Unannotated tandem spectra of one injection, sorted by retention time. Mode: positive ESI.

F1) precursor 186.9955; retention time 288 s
Mass | height
104.9923 | 100
159.8270 | 6
112.8957 | 6
54.9601 | 5
111.9094 | 5

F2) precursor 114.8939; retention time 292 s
Mass | height
79.0541 | 100
72.0806 | 82
96.0805 | 78
69.0697 | 45
50.9518 | 39
50.9570 | 38

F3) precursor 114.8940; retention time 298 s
Mass | height
79.0540 | 100
72.0806 | 93
74.0963 | 41
52.9542 | 30
55.0099 | 30

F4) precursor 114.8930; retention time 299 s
Mass | height
96.0806 | 100
79.0542 | 83
72.0807 | 76
74.0964 | 44
97.0221 | 39
107.9717 | 39
54.9385 | 37
70.8822 | 33

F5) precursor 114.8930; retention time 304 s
Mass | height
79.0541 | 100
96.0806 | 62
72.0806 | 50
69.0698 | 28
80.0576 | 27
111.1443 | 25

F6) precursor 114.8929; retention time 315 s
Mass | height
72.0806 | 100
96.0805 | 88
79.0540 | 77
69.0697 | 58
76.9374 | 37

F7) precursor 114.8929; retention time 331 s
Mass | height
72.0806 | 100
96.0806 | 95
79.0541 | 93
97.0647 | 39
74.0958 | 31

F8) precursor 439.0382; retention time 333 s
Mass | height
96.9218 | 100
365.1050 | 80
381.0782 | 28
203.0521 | 18
185.0414 | 12
112.8955 | 9
361.1567 | 5
59.0236 | 4
216.8275 | 4
160.9012 | 4

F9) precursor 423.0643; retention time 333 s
Mass | height
365.1047 | 100
203.0521 | 32
185.0419 | 13
160.9010 | 7
114.8930 | 3
247.3132 | 3
276.0097 | 3
266.1244 | 3
77.9666 | 2
342.3853 | 2

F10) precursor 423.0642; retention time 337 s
Mass | height
365.1046 | 100
203.0522 | 31
185.0417 | 11
160.9010 | 2

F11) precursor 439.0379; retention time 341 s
Mass | height
96.9217 | 100
365.1045 | 80
381.0779 | 25
203.0519 | 18
185.0415 | 11
160.9006 | 4
384.9434 | 4
95.0087 | 3
335.7752 | 3
260.7877 | 3

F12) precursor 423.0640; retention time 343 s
Mass | height
365.1044 | 100
203.0522 | 34
185.0421 | 13
112.8955 | 4
105.1396 | 2
137.0778 | 2
160.9006 | 2
362.8192 | 2
125.9304 | 2
84.0276 | 2

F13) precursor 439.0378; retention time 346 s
Mass | height
96.9218 | 100
365.1047 | 77
381.0786 | 29
203.0524 | 17
185.0414 | 7
163.2017 | 4
277.2793 | 4
350.0899 | 4
61.0921 | 4
115.9997 | 4

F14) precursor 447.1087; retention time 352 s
Mass | height
365.1046 | 100
203.0519 | 33
185.0414 | 14
104.9920 | 11
135.0029 | 8
387.0872 | 8
116.9921 | 5
110.8573 | 5
385.2522 | 4
144.9271 | 4

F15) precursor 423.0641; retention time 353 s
Mass | height
365.1046 | 100
203.0522 | 30
185.0418 | 11
160.9007 | 3

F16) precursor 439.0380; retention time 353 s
Mass | height
96.9218 | 100
365.1043 | 82
381.0782 | 25
203.0520 | 22
185.0416 | 10
365.1298 | 5
89.8924 | 3
426.8682 | 3
77.0403 | 3
136.1082 | 3

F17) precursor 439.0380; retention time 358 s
Mass | height
96.9218 | 100
365.1046 | 86
381.0790 | 29
203.0519 | 21
185.0418 | 7
112.8957 | 3
63.9551 | 3
50.9083 | 3
371.4008 | 3
152.8723 | 3

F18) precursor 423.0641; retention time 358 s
Mass | height
365.1044 | 100
203.0521 | 32
185.0416 | 14
160.9007 | 4
80.9476 | 2
226.9814 | 2
224.1313 | 2
320.9846 | 2
122.8928 | 2
233.1414 | 2

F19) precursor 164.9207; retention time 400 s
Mass | height
119.0188 | 100
142.0346 | 47
101.0082 | 26
137.0290 | 20
124.0239 | 9
55.0515 | 6
128.9659 | 6
123.0915 | 5
91.9261 | 5

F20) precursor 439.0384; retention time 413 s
Mass | height
96.9218 | 100
365.1042 | 26
381.0786 | 14
144.9271 | 6
160.9005 | 6
341.8315 | 5
84.1204 | 4
211.8007 | 4
215.2083 | 4
181.8424 | 4

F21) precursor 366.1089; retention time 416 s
Mass | height
366.1082 | 100
144.9271 | 12
160.9008 | 8
213.7854 | 5
57.0631 | 5
300.8901 | 5
111.9405 | 5

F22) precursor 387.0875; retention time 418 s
Mass | height
267.0444 | 100
104.9922 | 25
135.0026 | 13
116.9921 | 11
297.0565 | 7
160.9007 | 5
306.0273 | 5
315.3743 | 5
86.0691 | 5
142.0076 | 5

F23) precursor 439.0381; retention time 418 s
Mass | height
96.9218 | 100
365.1051 | 22
381.0778 | 17
283.0189 | 8
144.9271 | 4
215.9629 | 4
160.9013 | 3
151.9273 | 3
365.2500 | 3
203.8578 | 3

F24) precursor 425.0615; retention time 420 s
Mass | height
365.1046 | 100
267.0446 | 12
367.1085 | 10
160.9013 | 10
155.0182 | 7
128.9533 | 6
316.9453 | 5
340.3925 | 5
408.8204 | 5
85.9394 | 5

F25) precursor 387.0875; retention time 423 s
Mass | height
267.0443 | 100
104.9921 | 23
116.9921 | 10
144.9275 | 10
135.0027 | 9
160.9017 | 7
112.8955 | 6
184.1494 | 6
332.8341 | 5
132.9883 | 5

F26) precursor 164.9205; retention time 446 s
Mass | height
119.0189 | 100
142.0345 | 50
101.0083 | 40
137.0290 | 20
148.8099 | 13
160.0454 | 11
148.8187 | 9
148.8265 | 8
124.0239 | 7
148.8510 | 6

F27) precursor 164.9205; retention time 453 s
Mass | height
119.0188 | 100
142.0346 | 54
101.0084 | 33
137.0292 | 14
82.9977 | 9
147.8419 | 5
142.0611 | 4

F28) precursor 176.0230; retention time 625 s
Mass | height
118.0861 | 100
54.9354 | 7
60.9308 | 6
54.9681 | 6

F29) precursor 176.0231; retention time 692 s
Mass | height
118.0861 | 100
173.4809 | 12
173.4722 | 12
50.8857 | 7
114.3888 | 7
101.5397 | 6
158.9822 | 6
138.4222 | 6
53.6091 | 6
96.3485 | 6

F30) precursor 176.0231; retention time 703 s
Mass | height
118.0861 | 100
173.4742 | 20
59.1139 | 7
123.7303 | 6
105.1718 | 6
143.0362 | 6
95.1569 | 6
110.5442 | 5

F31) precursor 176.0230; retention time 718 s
Mass | height
118.0862 | 100
75.0985 | 7
67.0312 | 6
67.0860 | 6
131.9709 | 6

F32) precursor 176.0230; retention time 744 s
Mass | height
118.0861 | 100
173.4811 | 18
173.4720 | 15
75.9570 | 7
53.6886 | 6
75.5034 | 6
57.5294 | 6
50.4134 | 6
50.2875 | 5

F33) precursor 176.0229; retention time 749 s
Mass | height
118.0861 | 100
87.8886 | 7
108.0946 | 6
143.0806 | 6
115.9929 | 6
54.0680 | 5

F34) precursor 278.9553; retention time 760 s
Mass | height
149.0231 | 100
173.4807 | 14
173.4719 | 10
56.1048 | 6
94.1955 | 6
193.1361 | 6
85.4230 | 6
92.6048 | 6
52.3761 | 6
51.7479 | 6

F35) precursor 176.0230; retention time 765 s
Mass | height
118.0861 | 100
116.9859 | 8
111.1199 | 7
52.0770 | 6
130.8355 | 6
98.9810 | 6
73.9368 | 6

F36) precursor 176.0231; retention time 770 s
Mass | height
118.0861 | 100
98.9751 | 13
164.0817 | 6
153.9453 | 6
174.0944 | 6
74.8864 | 6
101.9770 | 6

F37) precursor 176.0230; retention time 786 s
Mass | height
118.0862 | 100
98.9753 | 15
116.9855 | 7
81.0514 | 6
54.9220 | 6
56.9119 | 6
151.0883 | 6

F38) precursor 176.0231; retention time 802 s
Mass | height
118.0862 | 100
98.9751 | 15
116.9855 | 11
127.8823 | 6
109.9657 | 6
126.9793 | 6

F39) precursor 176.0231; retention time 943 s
Mass | height
118.0861 | 100
98.9753 | 46
116.9860 | 29
134.9962 | 10
166.2061 | 7
84.0487 | 6
50.9254 | 6

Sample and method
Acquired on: Thermo Fusion
Run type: standard
Material: metabolite standards
Method: positive ion mode
Study: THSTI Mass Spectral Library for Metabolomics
